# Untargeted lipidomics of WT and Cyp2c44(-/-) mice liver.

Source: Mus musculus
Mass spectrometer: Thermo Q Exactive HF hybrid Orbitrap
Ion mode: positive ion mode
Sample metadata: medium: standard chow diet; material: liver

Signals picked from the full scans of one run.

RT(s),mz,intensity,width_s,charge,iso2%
382,331.284,3.9e6,4,-,-
382,348.310,1.9e6,4,-,-
382,452.374,1.5e6,3,-,-
382,295.115,1.3e6,5,-,-
382,691.529,1.3e6,4,-,-
382,445.364,1.1e6,6,-,-
383,654.400,6.6e6,7,1,-
383,429.297,4.1e6,4,-,-
383,668.414,4.1e6,4,1,-
383,748.478,3.7e6,3,-,-
383,551.354,3.5e6,3,-,-
383,475.376,3.4e6,4,-,-
383,722.498,3.0e6,3,-,-
383,586.385,2.4e6,3,1,-
383,618.377,2.2e6,9,-,-
383,702.471,2.0e6,5,1,-
383,443.391,2.0e6,4,-,-
383,638.439,1.9e6,2,-,-
383,604.362,1.9e6,7,-,-
383,477.392,1.7e6,3,-,-
383,339.141,1.3e6,4,-,-
383,282.279,1.2e6,3,-,-
383,405.334,1.1e6,4,-,-
384,532.336,8.3e6,3,1,-
384,1005.689,7.0e6,5,1,15
384,348.290,3.9e6,5,-,-
384,758.459,2.5e6,4,-,-
384,539.388,1.1e6,5,-,-
384,634.427,3.9e6,4,1,-
385,484.977,4.1e6,3,-,-
385,478.389,1.5e6,5,-,-
386,1444.955,9.3e6,4,1,40
386,344.262,4.2e6,5,1,-
386,453.393,4.0e6,10,-,-
386,308.295,3.8e6,4,-,-
386,470.421,3.2e6,11,1,-
386,424.342,2.8e6,6,-,-
386,712.455,2.5e6,5,1,-
386,1255.807,2.2e6,3,1,-
386,567.385,1.7e6,4,-,-
386,483.529,1.4e6,4,-,-
386,1445.456,1.4e6,3,-,-
386,414.305,1.2e6,5,-,-
387,786.493,1.1e7,4,1,15
387,552.402,8.3e6,4,1,-
387,735.576,7.8e6,5,1,16
387,484.957,6.9e6,4,-,-
387,479.711,6.7e6,4,-,-
387,940.583,4.7e6,4,1,-
387,228.196,3.1e6,3,-,-
387,506.418,3.0e6,9,1,-
387,310.310,2.1e6,4,-,-
387,808.572,2.0e6,7,-,-
387,732.483,1.7e6,5,-,-
387,1146.774,1.7e6,3,-,-
387,314.341,1.5e6,7,-,-
387,594.377,1.5e6,8,-,-
387,1047.662,1.5e6,7,1,-
387,442.351,1.3e6,4,-,-
387,650.403,1.0e7,5,1,-
387,854.556,1.0e7,12,1,-
387,678.471,9.7e6,4,1,9
387,269.226,9.7e6,7,-,-
387,852.540,8.6e6,9,1,-
387,962.561,7.2e6,9,-,-
387,395.256,6.5e6,5,-,-
387,520.279,4.1e6,8,1,-
387,822.552,3.7e6,4,1,-
387,844.537,3.5e6,11,1,-
387,862.549,3.3e6,9,-,-
387,247.242,3.1e6,4,-,-
387,497.219,3.0e6,3,-,-
387,886.548,2.8e6,9,1,-
387,592.360,2.4e6,6,1,-
387,700.456,2.3e6,6,1,-
387,898.583,2.3e6,7,1,-
387,900.524,2.2e6,10,1,-
387,542.477,1.9e6,8,-,-
387,1061.677,1.8e6,5,1,-
387,331.227,1.8e6,3,-,-
387,660.425,1.7e6,6,-,-
387,730.619,1.7e6,4,-,-
387,864.560,1.6e6,8,1,-
387,533.315,1.6e6,5,-,-
387,522.353,1.5e6,6,-,-
387,668.448,1.3e6,3,-,-
387,388.305,1.3e6,4,-,-
387,932.582,1.1e6,7,-,-
387,746.461,1.1e6,4,-,-
388,989.657,9.0e6,4,1,20
388,860.494,8.5e6,6,1,-
388,896.567,4.7e6,5,1,-
388,928.557,3.8e6,11,1,-
388,920.513,3.5e6,7,1,24
388,810.492,3.3e6,6,1,-
388,790.561,3.0e6,10,1,-
388,480.382,2.7e6,4,-,-
388,548.334,2.3e6,6,-,-
388,662.440,2.0e6,4,-,-
388,964.574,1.6e6,8,-,-
388,912.562,1.5e6,6,-,-
388,534.356,1.4e6,4,-,-
388,467.410,1.3e6,12,-,-
388,985.624,1.3e6,4,-,-
388,804.502,1.3e6,5,-,-
388,624.387,1.2e6,5,-,-
388,562.351,1.1e6,4,-,-
389,442.389,1.1e7,5,1,-
389,634.407,8.1e6,4,1,-
389,680.450,7.8e6,4,1,-
389,652.419,6.7e6,4,1,-
389,709.560,6.2e6,6,1,-
389,397.367,4.8e6,4,1,-
389,414.394,4.5e6,5,1,-
389,856.572,4.3e6,9,1,-
389,814.561,3.7e6,9,1,25
389,530.321,3.4e6,4,-,-
389,886.503,3.4e6,5,1,-
389,806.556,2.5e6,7,1,-
389,303.231,2.1e6,7,-,-
389,638.402,1.9e6,5,-,-
389,379.357,1.8e6,4,-,-
389,758.572,1.8e6,7,1,-
389,692.449,1.8e6,4,-,-
389,748.453,1.8e6,3,-,-
389,658.409,1.7e6,4,-,-
389,796.513,1.6e6,6,-,-
389,844.497,1.4e6,7,-,-
389,826.486,1.3e6,6,-,-
389,602.344,1.2e6,4,-,-
390,313.274,1.0e7,5,1,-
390,576.403,1.0e7,4,1,-
390,644.393,8.9e6,4,1,18
390,369.240,7.3e6,5,1,-
390,664.420,6.0e6,7,1,-
390,788.545,6.0e6,6,1,-
390,688.455,5.6e6,4,1,-
390,666.434,5.2e6,4,1,-
390,676.419,2.8e6,5,-,-
390,606.377,2.4e6,4,-,-
390,750.492,2.2e6,5,-,-
390,798.529,2.1e6,19,1,-
390,873.570,1.8e6,10,-,-
390,684.424,1.4e6,4,-,-
390,690.433,1.3e6,13,-,-
390,828.503,8.4e6,4,1,28
390,683.545,7.0e6,4,1,-
390,812.509,6.9e6,4,1,25
390,704.487,6.2e6,5,1,-
390,748.513,3.8e6,4,1,-
390,836.496,3.6e6,5,1,-
390,804.540,3.3e6,7,1,-
390,285.221,3.3e6,7,-,-
390,370.278,3.2e6,5,-,-
390,432.332,3.0e6,5,-,-
390,454.387,2.9e6,6,-,-
390,468.404,2.9e6,5,-,-
390,694.465,2.6e6,4,-,-
390,524.467,2.4e6,6,-,-
390,836.545,2.3e6,8,-,-
390,608.358,2.1e6,8,-,-
390,654.333,2.1e6,3,-,-
390,270.230,1.9e6,7,-,-
390,704.451,1.9e6,12,-,-
390,672.422,1.5e6,4,-,-
390,686.439,1.5e6,7,-,-
390,760.477,1.5e6,4,-,-
390,526.447,1.4e6,7,-,-
390,562.387,1.4e6,4,-,-
390,396.382,1.3e6,4,-,-
390,884.528,1.2e6,12,-,-
391,934.531,7.2e6,4,1,19
391,648.424,6.8e6,4,1,-
391,425.326,5.6e6,3,-,-
391,537.333,5.2e6,4,1,-
391,930.571,4.1e6,8,1,-
391,472.363,3.9e6,4,1,-
391,632.394,3.5e6,3,-,-
391,481.425,3.4e6,4,1,-
391,963.565,3.2e6,8,-,-
391,554.477,3.1e6,9,1,-
391,500.429,2.6e6,7,-,-
391,402.267,2.6e6,3,-,-
391,572.488,2.3e6,7,1,-
391,938.563,2.3e6,16,1,-
391,514.445,2.2e6,8,-,-
391,433.330,2.2e6,8,-,-
391,894.543,2.1e6,9,1,-
391,698.522,2.0e6,6,-,-
391,570.474,1.9e6,8,-,-
391,458.420,1.9e6,5,-,-
391,349.274,1.8e6,7,-,-
391,540.461,1.6e6,8,-,-
391,863.552,1.6e6,10,-,-
391,380.228,1.5e6,7,-,-
391,584.489,1.5e6,8,-,-
391,408.223,1.5e6,7,-,-
391,437.287,1.4e6,9,-,-
391,598.505,1.4e6,10,-,-
391,556.458,1.4e6,9,-,-
